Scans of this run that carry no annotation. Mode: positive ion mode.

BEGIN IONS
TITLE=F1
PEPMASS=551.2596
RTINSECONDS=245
147.050 5
185.049 8
213.046 13
244.112 10
264.098 45
265.100 5
280.130 100
281.133 21
292.095 18
308.127 26
309.131 7
END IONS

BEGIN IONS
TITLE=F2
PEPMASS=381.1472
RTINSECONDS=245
105.001 100
106.005 8
146.008 13
163.036 5
185.048 5
209.097 6
231.106 15
280.129 8
304.106 14
381.146 19
END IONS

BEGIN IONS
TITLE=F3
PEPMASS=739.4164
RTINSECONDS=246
70.027 9
183.127 23
211.124 12
229.136 100
230.139 16
273.120 64
274.122 12
301.116 67
302.119 11
353.221 6
398.175 27
399.177 10
407.197 22
408.197 7
439.286 11
644.009 5
END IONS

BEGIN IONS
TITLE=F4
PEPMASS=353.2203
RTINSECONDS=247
70.028 5
86.058 1
116.038 2
120.051 2
130.973 2
148.985 2
150.063 1
158.067 6
175.096 3
185.109 2
188.060 2
195.103 2
203.086 4
208.093 6
211.029 3
225.051 2
229.043 2
229.134 2
231.108 2
235.152 3
245.123 2
254.102 3
255.102 2
259.152 5
270.172 2
284.055 2
291.073 4
292.096 3
298.223 3
333.195 2
335.209 11
336.211 3
340.249 2
351.132 2
351.205 18
353.220 100
END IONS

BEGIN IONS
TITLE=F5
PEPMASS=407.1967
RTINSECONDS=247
70.028 2
110.038 1
111.043 1
116.041 2
120.051 2
129.073 1
146.031 1
167.035 1
169.054 1
169.115 1
170.029 1
178.111 1
181.073 1
183.126 1
197.108 2
202.025 1
206.027 1
211.123 1
244.026 1
263.098 1
274.070 1
280.130 1
287.116 1
308.112 1
310.180 1
322.125 1
333.160 1
338.168 1
343.167 1
350.119 1
351.131 14
352.134 2
369.184 1
405.219 2
405.253 4
407.196 100
END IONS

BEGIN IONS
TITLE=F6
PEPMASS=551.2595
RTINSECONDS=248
70.026 9
86.061 5
116.040 6
120.049 5
147.050 8
167.034 4
183.126 9
185.048 7
213.047 7
215.121 5
229.137 26
230.094 5
244.112 15
245.116 4
264.097 20
265.102 4
280.130 100
281.132 20
292.095 8
308.125 23
309.129 7
323.147 6
326.200 7
436.232 8
548.359 6
549.323 22
549.373 44
END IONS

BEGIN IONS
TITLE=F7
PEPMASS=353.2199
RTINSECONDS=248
70.026 2
72.043 3
81.033 2
86.063 3
93.036 3
98.030 3
112.056 2
116.040 3
120.051 3
130.975 8
148.985 6
154.133 2
156.059 2
157.071 3
158.068 5
208.091 4
211.030 2
223.028 3
225.044 2
229.042 3
231.107 3
237.143 7
243.152 3
245.126 3
254.101 4
270.169 4
284.049 2
335.205 13
336.211 3
351.135 6
351.205 18
353.219 100
END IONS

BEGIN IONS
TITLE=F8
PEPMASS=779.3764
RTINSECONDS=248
226.100 10
229.136 4
280.130 72
281.133 14
308.126 100
309.130 23
355.151 7
472.236 17
473.241 5
END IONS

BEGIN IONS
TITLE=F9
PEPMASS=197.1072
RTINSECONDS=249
68.012 7
70.026 36
72.043 27
80.013 5
82.031 5
98.027 56
100.042 14
111.995 10
123.061 5
124.082 38
125.085 5
130.971 5
132.929 8
137.043 5
141.111 7
149.085 6
153.040 22
154.047 100
155.048 12
156.054 6
169.111 48
180.079 15
197.108 50
END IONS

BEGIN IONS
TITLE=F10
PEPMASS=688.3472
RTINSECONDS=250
70.027 4
116.040 10
183.127 41
184.129 4
211.125 35
212.128 5
229.137 13
240.059 6
268.056 11
326.196 16
335.140 100
336.142 22
363.136 41
364.137 12
460.191 7
END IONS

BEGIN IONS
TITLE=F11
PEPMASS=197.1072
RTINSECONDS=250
69.031 5
70.026 34
72.042 6
98.027 31
106.976 5
124.083 27
126.010 5
141.111 11
152.081 5
153.040 12
154.047 100
155.050 7
169.109 27
180.077 5
197.107 35
END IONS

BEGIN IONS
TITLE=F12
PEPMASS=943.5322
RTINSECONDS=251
84.993 6
109.070 6
129.025 11
140.991 24
147.038 18
159.004 9
163.036 6
163.123 6
177.016 6
177.140 10
189.142 7
191.158 9
193.137 6
201.144 6
203.159 18
207.154 8
215.160 7
217.176 15
219.155 11
221.171 11
229.136 6
229.177 7
233.172 7
247.189 9
315.255 7
365.311 6
383.324 7
405.343 14
406.346 5
423.356 100
424.360 32
425.363 7
441.366 89
442.370 29
599.396 18
600.396 6
END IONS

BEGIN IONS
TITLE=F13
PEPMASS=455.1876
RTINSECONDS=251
167.035 8
185.048 27
195.034 5
212.062 9
213.046 20
214.050 4
280.130 100
281.133 24
296.089 20
308.126 6
END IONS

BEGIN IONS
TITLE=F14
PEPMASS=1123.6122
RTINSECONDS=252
227.084 14
229.101 7
295.151 61
296.157 8
314.174 14
342.173 10
344.171 70
345.175 9
392.210 63
393.215 10
427.267 5
454.223 14
455.218 5
455.257 13
472.235 28
472.289 6
486.267 6
511.287 34
512.292 9
539.282 100
540.287 27
541.290 6
583.322 54
584.325 19
585.326 8
624.374 7
652.371 68
653.371 28
654.377 9
669.400 6
780.432 25
781.439 15
926.500 13
927.505 6
1120.549 11
1121.563 7
END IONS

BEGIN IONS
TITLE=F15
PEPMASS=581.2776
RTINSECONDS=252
70.027 9
116.040 14
183.126 7
215.120 28
229.134 7
243.134 14
245.096 8
324.125 10
324.196 24
345.163 7
352.192 8
395.685 29
396.188 14
410.183 7
418.688 10
433.187 18
437.270 13
458.710 8
467.217 21
467.716 16
482.721 10
483.221 7
500.229 9
508.740 29
509.239 20
522.735 11
523.231 18
523.730 10
531.741 100
532.244 66
532.746 21
566.330 17
567.333 8
572.771 7
579.349 19
581.276 88
END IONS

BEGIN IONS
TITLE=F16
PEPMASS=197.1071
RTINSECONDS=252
70.026 58
72.042 19
91.019 6
98.026 49
100.044 10
111.996 4
124.083 59
125.039 4
126.048 6
132.932 5
141.109 12
148.991 5
152.078 8
153.041 19
154.047 100
155.051 8
169.110 30
180.078 9
197.107 46
END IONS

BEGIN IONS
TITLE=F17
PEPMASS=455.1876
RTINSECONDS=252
167.036 11
185.048 23
195.033 7
212.060 6
213.046 25
280.130 100
281.134 24
296.090 14
308.125 7
END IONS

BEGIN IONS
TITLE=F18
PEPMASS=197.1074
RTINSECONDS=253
70.026 52
72.044 13
79.018 4
98.026 53
100.043 9
111.997 5
124.082 38
125.044 4
125.091 5
135.063 5
137.043 4
141.111 16
148.995 5
153.040 20
153.072 4
154.047 100
155.051 6
169.110 35
180.078 5
195.090 5
197.108 39
END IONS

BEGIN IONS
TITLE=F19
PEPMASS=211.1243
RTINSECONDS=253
70.027 21
86.060 9
91.019 5
98.027 26
114.061 10
121.046 15
122.054 100
130.972 4
135.063 7
138.100 23
153.041 5
154.049 39
155.127 9
169.052 13
183.126 16
194.094 4
211.124 19
END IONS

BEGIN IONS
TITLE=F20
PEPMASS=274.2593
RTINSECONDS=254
70.028 3
88.041 11
95.051 2
102.058 5
106.053 9
129.037 2
144.019 2
148.987 3
158.036 2
178.054 2
211.127 2
230.228 3
256.249 19
257.250 3
274.259 100
END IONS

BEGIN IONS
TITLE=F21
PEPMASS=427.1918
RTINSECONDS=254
167.036 11
185.048 29
186.051 5
195.034 6
212.061 6
213.046 27
262.119 5
268.094 5
280.130 100
281.133 22
308.127 5
END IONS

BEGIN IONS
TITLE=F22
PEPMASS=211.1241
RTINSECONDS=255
70.026 46
86.061 14
91.021 6
92.986 6
98.027 35
105.002 9
111.998 5
114.060 27
121.047 17
122.054 100
122.990 5
126.049 5
127.057 9
130.974 15
137.042 6
138.100 30
148.986 6
153.040 5
154.048 56
155.052 4
155.128 11
166.099 6
169.051 11
183.127 25
194.094 5
211.124 42
END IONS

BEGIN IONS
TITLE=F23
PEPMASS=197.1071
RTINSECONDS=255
70.027 31
72.043 27
98.026 33
98.945 4
100.042 9
111.994 7
123.063 4
124.082 55
137.043 5
141.113 17
148.991 8
152.035 4
153.040 19
154.047 100
155.055 9
169.108 26
180.074 6
195.091 8
197.106 50
END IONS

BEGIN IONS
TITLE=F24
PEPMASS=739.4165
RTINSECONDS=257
70.026 8
183.126 21
206.035 4
211.124 13
229.137 100
230.140 15
273.119 34
274.123 7
301.118 39
302.117 5
398.174 23
439.284 9
644.012 7
END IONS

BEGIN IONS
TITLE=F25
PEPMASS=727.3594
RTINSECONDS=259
116.040 12
183.127 47
184.129 4
211.124 47
212.128 6
229.136 8
307.070 12
326.196 23
327.198 7
374.152 100
375.155 28
402.148 42
403.151 12
499.202 7
END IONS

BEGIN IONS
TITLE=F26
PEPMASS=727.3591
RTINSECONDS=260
116.040 8
183.126 38
184.131 5
211.124 42
212.128 4
229.137 7
307.071 10
326.196 21
374.152 100
375.155 25
402.148 34
403.151 12
499.203 8
END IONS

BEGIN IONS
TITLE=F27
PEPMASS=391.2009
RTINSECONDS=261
105.036 5
110.038 7
116.039 8
122.065 6
129.072 7
130.971 13
148.987 6
161.068 5
197.109 10
205.039 5
333.147 7
389.213 100
END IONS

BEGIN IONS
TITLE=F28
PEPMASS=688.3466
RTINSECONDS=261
70.027 4
116.040 12
183.127 60
184.130 8
211.124 53
212.127 8
229.136 8
250.045 6
268.056 31
269.060 4
326.195 19
335.139 100
336.142 22
363.136 57
364.139 14
460.193 13
461.196 4
END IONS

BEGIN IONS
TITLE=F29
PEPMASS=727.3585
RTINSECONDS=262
116.040 9
183.126 38
211.124 44
212.127 5
229.136 6
307.070 11
326.196 21
327.196 5
374.152 100
375.155 25
402.148 39
403.153 11
499.204 7
END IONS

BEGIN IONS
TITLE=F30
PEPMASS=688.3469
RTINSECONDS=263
70.026 6
116.040 11
183.127 63
184.130 8
211.124 52
212.128 8
229.136 9
250.045 6
268.056 32
269.059 5
326.196 17
327.199 4
335.140 100
336.143 23
363.136 58
364.139 16
460.193 13
END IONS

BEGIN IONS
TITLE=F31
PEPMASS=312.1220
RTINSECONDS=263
140.021 4
167.036 61
168.038 8
181.053 4
185.049 100
186.052 14
195.034 9
213.046 27
248.101 18
266.113 56
267.116 6
END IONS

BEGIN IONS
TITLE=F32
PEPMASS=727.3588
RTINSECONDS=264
116.040 8
183.126 34
184.129 5
211.124 43
212.127 6
229.137 11
307.070 8
326.195 21
327.199 5
374.153 100
375.155 28
376.158 5
402.148 42
403.154 14
499.204 8
500.208 4
END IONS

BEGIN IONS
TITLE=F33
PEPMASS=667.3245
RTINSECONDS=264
185.047 5
213.046 5
229.135 4
263.123 4
264.098 100
265.100 20
292.094 93
293.098 23
295.152 4
360.185 5
END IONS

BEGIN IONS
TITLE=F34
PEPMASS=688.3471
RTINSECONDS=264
70.026 7
116.040 12
183.127 58
184.129 6
211.124 48
212.128 8
229.136 9
250.044 6
268.056 33
269.061 5
326.196 15
335.140 100
336.142 18
363.136 52
364.139 13
460.191 12
END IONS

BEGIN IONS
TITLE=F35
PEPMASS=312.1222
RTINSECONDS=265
167.036 52
168.039 7
185.049 100
186.052 11
194.050 4
195.033 7
213.046 27
248.101 17
266.114 59
267.116 8
END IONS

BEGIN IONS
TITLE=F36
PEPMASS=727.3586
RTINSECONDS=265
70.026 6
86.061 4
116.040 11
130.972 6
150.981 7
183.127 45
184.129 9
211.125 35
212.123 5
229.137 15
261.063 5
279.076 4
307.069 9
326.196 25
327.198 5
374.152 100
375.156 24
402.148 54
403.152 14
499.204 10
500.211 5
622.024 6
END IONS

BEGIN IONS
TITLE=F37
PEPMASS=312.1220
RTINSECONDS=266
140.022 6
167.036 61
168.039 8
181.054 5
185.049 100
186.051 13
195.034 8
213.046 25
248.100 15
266.114 39
267.115 4
268.082 6
END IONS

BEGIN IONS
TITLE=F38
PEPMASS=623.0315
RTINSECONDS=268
125.962 4
269.921 5
287.933 5
289.930 8
290.914 4
291.925 5
329.945 5
331.943 13
351.951 9
353.946 5
373.954 4
393.963 23
395.960 4
413.970 12
415.965 15
455.983 18
457.979 7
475.989 25
477.985 40
540.004 100
541.005 9
558.015 34
623.032 83
END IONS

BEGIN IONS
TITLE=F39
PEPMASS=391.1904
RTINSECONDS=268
110.041 4
120.051 9
148.985 4
154.991 5
172.034 3
178.024 3
195.025 3
195.065 6
197.110 8
211.058 24
227.056 7
245.090 3
303.101 4
315.116 3
317.145 3
318.113 8
335.122 21
336.131 7
359.158 22
360.167 8
361.162 4
363.199 3
374.182 54
375.185 20
376.187 10
389.215 14
389.252 4
391.194 100
END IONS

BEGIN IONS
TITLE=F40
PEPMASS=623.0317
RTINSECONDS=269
125.962 6
269.923 4
289.930 7
290.914 5
291.926 5
329.946 4
331.943 13
333.938 4
351.949 8
353.946 5
373.955 5
393.963 23
413.969 15
415.966 15
455.983 19
457.978 6
475.989 24
477.985 39
540.004 100
541.006 9
558.015 34
623.031 82
END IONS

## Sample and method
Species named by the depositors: Skin microbe isolates
Acquired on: impact HD
Study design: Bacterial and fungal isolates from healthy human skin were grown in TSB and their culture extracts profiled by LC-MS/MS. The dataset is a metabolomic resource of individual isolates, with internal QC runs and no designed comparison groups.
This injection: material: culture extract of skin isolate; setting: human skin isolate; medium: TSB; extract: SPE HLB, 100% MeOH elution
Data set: Human Skin Microbiome Isolates
